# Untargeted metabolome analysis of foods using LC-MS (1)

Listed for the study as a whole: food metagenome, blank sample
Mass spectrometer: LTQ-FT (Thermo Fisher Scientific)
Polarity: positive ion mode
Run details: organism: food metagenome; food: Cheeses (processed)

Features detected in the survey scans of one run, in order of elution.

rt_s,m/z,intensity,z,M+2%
5791,453.394,4.5e4,1,-
5794,209.190,5.5e4,-,-
5794,967.412,2.0e4,-,-
5794,1120.605,1.8e4,-,-
5798,736.518,2.6e4,-,-
5802,1054.849,2.6e4,-,-
5806,952.582,8.2e4,1,20
5810,834.619,1.7e4,-,-
5814,403.233,4.8e5,1,4
5814,425.215,1.4e5,1,-
5814,299.258,6.9e4,1,-
5814,487.302,6.2e4,1,-
5814,420.260,5.7e4,1,-
5814,434.275,5.7e4,1,-
5814,329.159,3.5e4,-,-
5814,827.443,3.1e4,-,-
5814,534.327,2.4e4,-,-
5814,473.286,2.2e4,-,-
5814,361.222,2.1e4,-,-
5821,908.555,8.4e4,1,22
5821,328.274,1.7e4,-,-
5830,1434.046,2.5e4,1,-
5834,790.587,2.0e4,-,-
5834,345.282,1.8e4,-,-
5837,864.528,8.0e4,1,16
5837,648.471,2.1e4,1,-
5841,327.271,7.3e4,-,-
5845,966.695,1.7e4,-,-
5853,820.505,8.6e4,1,16
5860,520.270,1.2e5,1,7
5860,489.228,7.5e4,1,-
5860,573.297,4.5e4,1,-
5865,506.255,1.1e5,1,-
5865,559.282,2.4e4,-,-
5868,776.478,6.2e4,1,-
5868,335.258,1.7e4,-,-
5872,922.675,2.2e4,-,-
5883,878.642,3.0e4,1,-
5883,1461.077,1.8e4,-,-
5887,732.454,4.3e4,1,15
5890,688.521,2.6e4,-,-
5902,688.420,2.2e4,1,-
5912,834.621,3.1e4,1,-
5912,644.496,2.6e4,-,-
5925,790.591,2.8e4,-,-
5925,980.483,1.8e4,-,-
5928,253.216,2.9e4,-,-
5928,1486.089,1.7e4,-,-
5932,600.470,4.1e4,-,-
5947,303.232,9.7e4,1,-
5947,936.457,1.9e4,-,-
5952,556.444,4.5e4,1,-
5960,892.436,2.4e4,1,-
5971,512.417,4.7e4,1,-
5975,702.540,3.1e4,-,-
5975,848.412,3.0e4,1,-
5979,327.255,5.1e4,-,-
5987,468.390,3.5e4,1,-
5987,670.600,2.6e4,-,-
5990,696.616,2.6e4,1,-
5994,684.614,3.5e4,1,-
5994,709.615,2.3e4,-,-
5998,656.584,1.3e5,1,-
6002,376.285,2.1e4,-,-
6002,313.274,1.7e4,-,-
6006,639.539,2.2e5,1,-
6006,951.829,3.6e4,-,-
6006,407.337,2.5e4,-,-
6006,1031.830,1.8e4,-,-
6010,1030.813,6.6e4,-,-
6010,424.364,6.1e4,-,-
6010,794.492,5.9e4,1,-
6010,804.382,4.6e4,1,-
6010,438.379,4.2e4,-,-
6010,1057.854,2.6e4,-,-
6010,878.648,2.3e4,-,-
6010,429.319,2.2e4,-,-
6010,662.538,2.0e4,-,-
6010,796.512,1.8e4,-,-
6015,301.274,1.5e5,1,-
6015,283.263,6.3e4,1,-
6015,760.351,6.2e4,1,-
6015,380.337,5.6e4,-,-
6015,614.485,5.1e4,1,-
6015,658.513,3.9e4,1,-
6015,394.353,3.6e4,-,-
6015,342.300,3.3e4,-,-
6015,786.543,2.7e4,-,-
6015,691.509,2.0e4,-,-
6015,496.339,2.0e4,-,-
6015,962.756,1.8e4,-,-
6018,241.216,8.5e4,-,-
6018,694.497,6.9e4,-,-
6018,716.326,6.4e4,1,-
6018,1432.047,5.1e4,1,59
6018,363.311,3.1e4,-,-
6018,753.520,2.6e4,-,-
6018,962.233,2.1e4,-,-
6018,584.471,1.8e4,-,-
6022,570.459,7.3e4,1,-
6022,764.521,5.0e4,1,-
6022,790.593,4.6e4,-,-
6022,336.311,3.3e4,-,-
6022,350.326,3.1e4,-,-
6022,319.284,2.5e4,-,-
6022,681.483,1.7e4,-,-
6026,1460.069,6.2e4,1,-
6026,738.504,4.0e4,1,-
6026,1381.089,2.9e4,-,-
6026,1486.083,2.7e4,-,-
6026,835.705,1.9e4,-,-
6030,746.560,8.0e4,-,-
6030,672.299,7.2e4,-,-
6030,526.432,6.7e4,-,-
6030,695.501,3.4e4,-,-
6030,686.320,2.4e4,-,-
6030,1391.065,2.2e4,1,-
6030,677.257,2.2e4,-,-
6030,747.583,2.0e4,-,-
6030,1417.087,1.9e4,1,-
6030,793.682,1.7e4,-,-
6034,540.448,2.6e4,-,-
6034,708.519,1.9e4,1,-
6038,482.405,4.4e4,-,-
6038,1434.036,2.7e4,-,-
6041,702.536,4.1e4,1,34
6041,770.689,3.0e4,-,-
6041,628.272,2.1e4,-,-
6045,794.691,3.3e4,-,-
6045,692.525,1.8e4,-,-
6049,640.543,5.4e4,-,-
6049,778.531,2.2e4,-,-
6052,680.481,3.7e4,-,-
6052,795.492,2.4e4,-,-
6056,820.514,7.5e4,1,-
6056,951.839,5.5e4,-,-
6056,964.824,3.3e4,-,-
6056,750.200,2.7e4,-,-
6056,517.715,2.7e4,-,-
6056,560.321,2.4e4,-,-
6056,774.567,2.2e4,-,-
6056,279.232,2.1e4,-,-
6056,1356.085,2.0e4,-,-
6056,440.268,2.0e4,-,-
6056,249.206,1.8e4,-,-
6061,1028.811,1.1e6,1,35
6061,676.548,7.9e5,1,-
6061,730.539,5.3e5,1,10
6061,636.630,2.6e5,1,15
6061,987.832,2.2e5,1,-
6061,622.614,2.1e5,1,29
6061,780.558,1.5e5,1,-
6061,1042.823,1.4e5,1,33
6061,666.607,1.2e5,1,21
6061,643.588,1.2e5,1,15
6061,689.564,9.9e4,-,-
6061,650.477,9.7e4,1,-
6061,937.864,8.3e4,1,-
6061,754.540,7.3e4,1,-
6061,663.455,6.4e4,-,-
6061,1086.817,5.4e4,-,-
6061,756.557,5.3e4,-,-
6061,729.645,5.2e4,-,-
6061,327.271,5.0e4,-,-
6061,688.524,4.9e4,-,-
6061,770.580,4.7e4,-,-
6061,496.340,4.6e4,-,-
6061,1068.806,4.5e4,-,-
6061,952.854,4.4e4,1,-
6061,336.326,3.8e4,-,-
6061,653.586,3.7e4,-,-
6061,562.950,3.7e4,-,-
6061,794.683,3.6e4,-,-
6061,720.543,3.4e4,-,-
6061,843.093,3.1e4,-,-
6061,959.671,3.0e4,-,-
6061,1106.767,2.9e4,-,-
6061,267.268,2.9e4,-,-
6061,700.530,2.8e4,-,-
6061,297.243,2.7e4,-,-
6061,702.564,2.7e4,-,-
6061,1132.783,2.4e4,-,-
6061,1382.099,2.4e4,1,-
6061,408.277,2.3e4,-,-
6061,1001.824,2.2e4,-,-
6061,747.087,2.2e4,-,-
6061,482.411,2.2e4,-,-
6061,651.654,2.2e4,-,-
6061,673.214,2.1e4,-,-
6061,742.333,2.0e4,-,-
6061,1065.799,1.9e4,-,-
6061,952.577,1.9e4,-,-
6061,677.018,1.8e4,-,-
6061,483.071,1.7e4,-,-
6065,337.274,8.7e4,-,-
6065,678.257,5.2e4,-,-
6065,612.642,3.5e4,-,-
6065,768.558,3.4e4,-,-
6065,561.193,2.3e4,-,-
6065,391.285,2.1e4,-,-
6065,641.571,1.7e4,-,-
6065,1002.807,1.7e4,-,-
6065,750.526,1.7e4,-,-
6068,820.699,2.2e4,-,-
6068,528.244,2.2e4,-,-
6072,280.264,2.7e5,1,-
6072,834.710,2.5e4,-,-
6072,1485.080,2.5e4,-,-
6080,1461.068,2.0e4,-,-
6084,1434.060,1.8e4,-,-
6084,864.527,1.8e4,-,-
6088,287.258,2.7e5,1,-
6088,269.247,9.7e4,-,-
6088,482.406,3.3e4,-,-
6088,662.541,2.0e4,-,-
6088,1124.099,1.9e4,-,-
6091,968.690,2.4e4,-,-
6091,758.682,1.7e4,-,-
6094,937.865,4.6e4,1,-
6094,505.281,2.5e4,-,-
6094,837.744,2.2e4,-,-
6094,959.680,2.1e4,-,-
6102,516.354,2.4e5,1,-
6102,305.247,1.7e5,1,-
6102,521.309,1.1e5,-,-
6102,336.326,5.0e4,-,-
6102,499.327,4.4e4,-,-
6102,711.628,1.9e4,-,-
6105,530.369,9.7e4,1,-
6105,1460.062,2.4e4,-,-
6105,760.456,1.8e4,-,-
6105,394.351,1.8e4,-,-
6109,946.717,2.6e4,-,-
6109,880.756,2.3e4,-,-
6113,522.308,1.0e5,1,-
6113,536.323,8.3e4,-,-
6113,527.262,5.4e4,1,-
6117,198.185,2.0e4,-,-
6117,908.555,1.9e4,-,-
6119,491.335,1.8e4,-,-
6122,300.290,3.7e4,-,-
6122,562.951,2.5e4,-,-
6122,486.381,2.5e4,-,-
6122,882.743,2.1e4,-,-
6122,863.729,1.7e4,-,-
6125,625.561,3.4e4,-,-
6125,770.699,3.3e4,-,-
6125,735.620,2.2e4,-,-
6125,741.656,2.0e4,-,-
6125,618.458,2.0e4,-,-
6133,255.232,6.4e5,1,-
6133,296.258,1.8e5,1,-
6136,879.807,1.2e5,-,-
6136,951.840,2.8e4,1,-
6136,698.592,1.7e4,-,-
6139,313.274,2.9e4,-,-
6139,554.177,2.7e4,-,-
6139,726.623,2.4e4,-,-
6139,948.904,2.3e4,-,-
6139,660.465,1.9e4,-,-
6139,1266.144,1.8e4,-,-
6143,622.614,2.4e5,1,-
6143,937.862,1.2e5,1,45
6143,754.659,1.1e5,1,-
6143,728.643,1.1e5,-,-
6143,766.665,7.1e4,-,-
6143,315.253,6.8e4,-,-
6143,667.609,6.4e4,1,-
6143,887.823,5.2e4,-,-
6143,763.643,3.6e4,-,-
6143,267.268,3.4e4,-,-
6143,1250.156,2.9e4,1,-
6143,614.737,2.8e4,-,-
6143,771.643,2.7e4,-,-
6143,638.640,2.7e4,-,-
6143,758.681,2.5e4,-,-
6143,662.539,2.3e4,-,-
6143,953.858,2.2e4,-,-
6143,618.620,2.2e4,-,-
6143,750.201,2.1e4,-,-
6143,563.832,2.1e4,-,-
6143,1124.110,2.0e4,-,-
6143,747.075,2.0e4,-,-
6143,934.894,1.9e4,-,-
6143,948.922,1.8e4,-,-
6143,1070.750,1.7e4,-,-
6146,643.588,7.5e4,1,20
6146,523.473,6.8e4,-,-
6146,767.674,6.0e4,-,-
6146,339.253,5.7e4,-,-
6146,383.315,4.9e4,-,-
6146,549.489,3.7e4,-,-
6146,706.600,3.2e4,1,-
6146,651.648,3.2e4,-,-
6146,467.410,2.5e4,-,-
6146,828.695,2.2e4,-,-
6146,866.760,2.2e4,-,-
6146,493.426,1.9e4,-,-
6146,871.743,1.9e4,-,-
6146,714.635,1.9e4,1,-
6146,579.535,1.8e4,-,-
6149,411.347,3.1e4,-,-
6149,964.826,3.0e4,1,-
6149,737.632,2.8e4,-,-
6149,1326.114,2.6e4,1,77
6149,842.695,2.5e4,-,-
6149,843.712,2.0e4,-,-
6149,1264.129,2.0e4,-,-
6149,521.457,2.0e4,-,-
6149,849.736,1.8e4,-,-
6152,739.646,1.0e5,1,-
6152,495.441,4.4e4,1,-
6152,665.570,2.9e4,-,-
6152,773.673,1.9e4,-,-
6152,946.705,1.9e4,-,-
6152,924.800,1.7e4,-,-
6156,765.662,1.1e5,-,-
6156,781.673,7.9e4,-,-
6156,793.689,5.4e4,-,-
6156,854.725,2.8e4,-,-
6156,839.762,2.4e4,-,-
6156,612.183,2.2e4,-,-
6156,940.879,2.0e4,-,-
6156,655.549,1.8e4,-,-
6156,605.559,1.7e4,-,-
6156,598.492,1.7e4,-,-
6158,666.606,1.0e5,-,-
6158,653.578,5.8e4,1,-
6158,668.562,2.7e4,-,-
6158,524.477,2.3e4,-,-
6158,1265.134,2.0e4,-,-
6161,563.266,2.4e5,1,9
6161,791.676,5.7e4,1,-
6161,672.579,3.2e4,-,-
6161,819.705,3.0e4,-,-
6161,611.186,2.8e4,-,-
6161,1026.733,2.5e4,-,-
6161,625.631,2.1e4,-,-
6163,352.321,3.7e4,-,-
6163,896.754,3.6e4,-,-
6163,326.306,2.9e4,-,-
6163,870.738,2.8e4,-,-
6163,838.731,2.0e4,-,-
6163,831.657,1.8e4,-,-
6167,807.691,5.6e4,-,-
6167,880.744,3.3e4,-,-
6167,439.379,1.9e4,-,-
6167,922.781,1.7e4,-,-
6167,604.603,1.7e4,-,-
6167,906.769,1.7e4,-,-
6171,1300.093,2.4e4,1,-
6171,1327.124,2.2e4,-,-
6171,898.774,2.2e4,-,-
6171,867.764,1.8e4,-,-
6174,610.185,5.0e4,-,-
6174,735.625,3.8e4,-,-
6174,377.229,3.3e4,-,-
6174,624.201,2.4e4,1,55
6174,982.712,2.4e4,1,-
6174,1251.155,2.4e4,-,-
6177,281.248,6.8e4,1,-
6177,882.768,2.9e4,-,-
6177,939.859,2.8e4,-,-
6177,540.449,2.7e4,-,-
6177,611.613,2.3e4,-,-
6177,897.761,2.3e4,-,-
6177,959.667,2.0e4,-,-
6177,881.762,2.0e4,-,-
6177,554.464,1.9e4,-,-
6179,355.284,3.3e4,-,-
6179,854.743,3.0e4,-,-
6179,714.630,2.4e4,-,-
6179,723.628,2.4e4,-,-
6179,708.393,2.2e4,-,-
6179,748.637,2.0e4,-,-
6179,674.480,1.9e4,-,-
6182,870.758,2.3e4,-,-
6182,686.589,2.0e4,-,-
6182,952.842,1.9e4,-,-
6185,979.858,6.3e4,1,-
6185,865.761,2.8e4,-,-
6185,722.415,2.5e4,-,-
6185,817.691,2.1e4,-,-
6185,922.779,2.0e4,-,-
6185,964.825,1.9e4,-,-
6185,847.721,1.8e4,-,-
6188,774.594,2.2e4,-,-
6188,713.357,1.8e4,-,-
6190,764.564,3.5e4,-,-
6190,510.438,2.2e4,-,-
6190,908.783,1.9e4,-,-
6193,924.791,1.8e4,-,-
6193,496.418,1.8e4,-,-
6195,835.718,6.1e4,-,-
6195,897.770,2.1e4,-,-
6195,1301.086,1.8e4,-,-
6199,833.710,2.9e4,-,-
6199,863.746,2.7e4,-,-
6199,712.605,1.8e4,-,-
6202,667.568,2.7e5,1,14
